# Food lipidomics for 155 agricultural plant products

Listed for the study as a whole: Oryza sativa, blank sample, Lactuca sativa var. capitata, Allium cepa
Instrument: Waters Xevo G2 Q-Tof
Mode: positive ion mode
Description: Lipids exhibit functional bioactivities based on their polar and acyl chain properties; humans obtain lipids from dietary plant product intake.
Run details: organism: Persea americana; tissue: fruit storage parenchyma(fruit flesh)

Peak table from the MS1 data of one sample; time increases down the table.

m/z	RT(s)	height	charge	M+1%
428.3692	194	1.9e3	-	-
450.3515	194	1.6e3	-	-
411.3403	194	8.9e2	-	-
422.3217	194	6.5e2	-	-
798.5579	194	5.8e2	-	-
806.5904	194	4.5e2	-	-
567.4084	194	4.5e2	-	-
597.4121	195	2.2e3	1	33
436.3395	195	1.0e3	-	-
754.5426	195	6.9e2	-	-
349.3142	195	6.4e2	-	-
774.5456	195	5.1e2	-	-
111.0915	195	4.4e2	-	-
795.5498	195	3.4e2	-	-
592.4550	196	2.1e3	-	-
435.3364	196	1.7e3	-	-
615.4220	196	7.8e2	-	-
384.3444	196	7.2e2	-	-
171.1301	196	4.7e2	-	-
791.5574	196	4.4e2	-	-
149.9317	196	1.5e3	-	-
419.3149	196	1.4e3	-	-
487.3785	196	8.3e2	-	-
386.2679	196	5.8e2	-	-
353.3340	197	1.5e3	-	-
171.1487	197	9.6e2	-	-
393.3292	197	8.1e2	-	-
714.4942	197	6.6e2	-	-
116.1100	197	3.8e2	-	-
738.5514	197	3.6e2	-	-
139.0431	197	3.5e2	-	-
188.9591	197	1.4e3	-	-
673.3963	197	1.4e3	-	-
386.2744	197	8.7e2	-	-
142.9412	197	6.6e2	-	-
682.4591	197	4.0e2	-	-
720.5265	197	3.8e2	-	-
380.2871	197	3.1e2	-	-
349.3097	198	1.3e3	-	-
784.5447	198	3.8e2	-	-
669.4590	198	1.7e3	-	-
790.5579	198	1.3e3	-	-
634.4203	198	1.0e3	-	-
640.5148	198	8.8e2	-	-
121.1230	198	7.1e2	-	-
312.2531	198	6.5e2	-	-
614.4946	198	5.6e2	-	-
772.5457	198	5.4e2	-	-
683.4616	198	3.4e2	-	-
311.2576	199	4.1e3	-	-
750.5744	199	6.2e2	-	-
670.4507	199	5.3e2	-	-
648.4881	199	4.0e2	-	-
767.5904	199	3.9e2	-	-
341.3068	199	3.1e2	-	-
381.2957	199	8.7e2	-	-
383.3197	199	3.5e2	-	-
383.3667	200	2.2e3	-	-
369.3349	200	1.8e3	-	-
114.0921	200	1.2e3	-	-
381.3021	200	6.8e2	-	-
673.5310	200	6.1e2	-	-
229.2003	200	4.5e2	-	-
615.4020	200	4.0e2	-	-
712.4864	200	3.9e2	-	-
295.2634	200	3.8e2	-	-
750.5595	200	3.7e2	-	-
580.4575	201	3.8e3	1	54
446.3833	201	2.9e3	-	-
305.2816	201	2.2e3	-	-
365.3023	201	2.1e3	-	-
816.5419	201	1.1e3	-	-
129.1036	201	1.0e3	-	-
584.4118	201	6.1e2	-	-
780.5564	201	5.2e2	-	-
297.2784	201	3.3e2	-	-
816.5764	201	2.4e3	-	-
413.2702	201	1.2e3	-	-
791.5711	201	1.0e3	-	-
306.2886	201	5.6e2	-	-
634.5016	201	4.8e2	-	-
779.5436	201	4.2e2	-	-
116.1074	201	3.9e2	-	-
650.4852	201	3.8e2	-	-
429.3570	202	3.3e3	-	-
766.5728	202	9.7e2	-	-
784.5785	202	5.9e2	-	-
341.3001	202	4.6e2	-	-
724.5589	202	3.6e2	1	59
488.4238	202	3.5e2	-	-
682.5194	202	3.2e2	-	-
411.3464	203	3.7e3	1	31
405.2984	203	2.1e3	-	-
323.2962	203	1.8e3	-	-
413.2642	203	1.1e3	-	-
451.3408	203	8.7e2	-	-
731.5308	203	6.2e2	-	-
768.5773	203	5.7e2	-	-
975.6580	203	4.9e2	-	-
277.2572	203	4.8e2	-	-
